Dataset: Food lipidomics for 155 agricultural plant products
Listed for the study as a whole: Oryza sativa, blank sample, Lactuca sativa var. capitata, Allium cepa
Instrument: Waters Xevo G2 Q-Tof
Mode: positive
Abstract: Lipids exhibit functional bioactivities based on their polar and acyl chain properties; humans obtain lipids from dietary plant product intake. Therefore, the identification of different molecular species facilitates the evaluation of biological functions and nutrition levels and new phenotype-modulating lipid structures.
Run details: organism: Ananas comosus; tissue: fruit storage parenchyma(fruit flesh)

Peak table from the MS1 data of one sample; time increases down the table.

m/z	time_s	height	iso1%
183.148	615	3.8e2	-
1581.415	615	3.4e2	-
188.958	616	1.0e3	-
169.131	616	7.9e2	-
450.359	616	3.6e2	-
934.884	617	6.0e2	-
137.109	617	3.4e2	-
139.118	617	3.1e2	-
167.035	617	5.4e2	-
934.869	617	3.9e2	74
301.220	617	3.7e2	-
991.856	617	3.5e2	-
125.106	618	4.7e2	-
952.846	619	6.7e2	-
961.908	619	5.9e2	-
413.266	619	2.7e2	-
392.284	620	8.7e2	-
170.133	620	7.9e2	-
960.889	620	6.3e2	-
207.161	620	3.7e2	-
149.928	621	9.2e2	-
199.169	621	3.3e2	-
139.116	621	5.0e2	-
129.103	621	4.7e2	-
338.335	621	4.5e2	-
165.137	621	3.5e2	-
796.756	621	3.4e2	-
169.135	621	6.7e2	-
697.468	621	3.2e2	-
142.126	621	3.1e2	-
427.378	622	6.2e2	-
961.895	622	6.1e2	-
1580.446	622	3.9e2	-
450.343	622	3.8e2	-
301.209	622	5.8e2	-
183.151	622	4.5e2	-
251.187	622	2.7e2	-
149.930	622	9.7e2	-
1578.410	623	7.6e2	-
690.509	623	3.4e2	-
207.155	623	7.1e2	-
167.034	623	6.0e2	-
392.291	623	3.3e2	-
129.105	623	5.4e2	-
171.133	623	3.0e2	-
960.888	624	5.4e2	-
151.124	624	4.5e2	-
155.115	624	3.9e2	-
198.163	624	3.1e2	-
149.021	624	9.6e2	-
118.086	624	4.3e2	-
279.161	624	4.0e2	-
128.105	624	7.3e2	-
1322.241	624	3.4e2	-
195.123	624	4.4e2	-
199.168	624	3.0e2	-
151.119	624	2.8e2	-
961.874	624	2.7e2	-
129.103	625	5.4e2	-
427.375	625	4.7e2	-
121.122	625	3.8e2	-
338.340	625	3.8e2	-
171.148	625	5.1e2	-
871.569	625	3.1e2	-
1256.170	625	3.2e2	-
1573.465	626	6.3e2	-
219.175	626	3.6e2	-
427.365	626	3.3e2	-
338.347	626	4.5e2	-
1578.436	626	4.4e2	-
913.868	626	3.6e2	-
167.037	627	5.9e2	-
169.141	627	3.2e2	-
207.162	627	4.0e2	-
392.287	627	5.8e2	-
391.270	627	5.3e2	-
171.151	628	6.9e2	-
392.280	628	4.9e2	-
158.153	628	2.8e2	-
151.125	628	4.1e2	-
301.221	628	3.9e2	-
888.851	628	3.4e2	-
913.837	628	4.0e2	-
912.857	628	8.6e2	-
190.964	628	5.0e2	-
1577.412	628	2.7e2	-
912.848	629	1.0e3	-
986.905	629	4.8e2	-
872.576	629	4.4e2	-
167.034	629	3.3e2	-
1573.413	629	4.9e2	-
1576.436	629	3.6e2	-
1003.722	629	2.8e2	-
887.838	629	9.4e2	-
190.954	629	6.3e2	-
219.172	630	2.8e2	-
279.155	630	6.6e2	-
139.116	630	5.4e2	-
125.108	630	4.3e2	-
976.923	630	4.0e2	-
